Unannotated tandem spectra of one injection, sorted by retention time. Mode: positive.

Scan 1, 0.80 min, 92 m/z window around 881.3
strong (>30%): 119.1002 155.0773 157.0748 442.1484
medium (5-30%): 250.1018 345.1278 347.1219 440.1476 444.1434 500.1117 535.1733 537.1733 539.1697 632.1991

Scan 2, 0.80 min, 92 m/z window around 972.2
strong (>30%): 119.1011 155.0770 157.0772 442.1456
medium (5-30%): 250.1045 347.1306 405.0926 440.1497 444.1416 500.1127 535.1767 537.1707 539.1675 632.1877

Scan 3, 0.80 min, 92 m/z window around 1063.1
strong (>30%): 119.1006 155.0770 157.0717 535.1742 537.1773
medium (5-30%): 250.1051 345.1259 440.1689 442.1476 500.1054 632.2067 727.2360 824.2360 921.2655

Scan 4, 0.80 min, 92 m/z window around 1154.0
strong (>30%): 119.1016 155.0770 157.0745 442.1473 537.1732
medium (5-30%): 250.1027 440.1532 444.1457 500.1129 535.1771 539.1687 595.1306 634.1953 919.2587

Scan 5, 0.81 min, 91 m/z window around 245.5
strong (>30%): 235.2012
medium (5-30%): 223.0630 236.2020
weak (<5%): 160.1312 206.0310

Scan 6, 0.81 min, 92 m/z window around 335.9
strong (>30%): 281.0543 281.0943 297.0789 308.0861 317.0759
medium (5-30%): 122.0785 155.0769 196.0009 265.1205 282.0472 283.0461 298.0796 299.0710 319.0732

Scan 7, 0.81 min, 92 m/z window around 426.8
strong (>30%): 155.0786 457.2470 462.2528
medium (5-30%): 119.1016 122.0792 157.0735 250.1000 345.1286 370.9953 409.0120 445.7901 449.7824 458.2548 463.2544

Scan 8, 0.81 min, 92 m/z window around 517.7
strong (>30%): 119.1009 155.0774 441.7971 445.7930
medium (5-30%): 122.0792 157.0754 345.1242 347.1231 371.7881 442.7968 443.7958 446.7924 459.8091 479.2271

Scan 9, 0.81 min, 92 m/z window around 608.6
strong (>30%): 119.1010 155.0767 454.8390 500.8462 559.8870
medium (5-30%): 157.0729 250.1019 347.1198 501.8463 502.8422 513.8840 559.9129 560.8880 560.9111

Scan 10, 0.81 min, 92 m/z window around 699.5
strong (>30%): 119.1017 155.0764 705.3809 735.3742
medium (5-30%): 157.0744 250.1050 252.0970 345.1255 347.1210 440.1514 442.1449 705.4111 706.3946 736.3737

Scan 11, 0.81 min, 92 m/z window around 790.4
strong (>30%): 119.1012 155.0768 442.1437
medium (5-30%): 157.0747 252.0979 345.1228 347.1241 403.0826 440.1562 444.1458 535.1746 537.1727 539.1666 757.3609

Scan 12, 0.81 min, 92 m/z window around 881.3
strong (>30%): 119.1011 155.0777 155.0894 157.0736 440.1464 442.1480 537.1761
medium (5-30%): 250.1001 252.1000 345.1250 347.1257 444.1543 535.1712 539.1755

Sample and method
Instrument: TripleTOF 6600
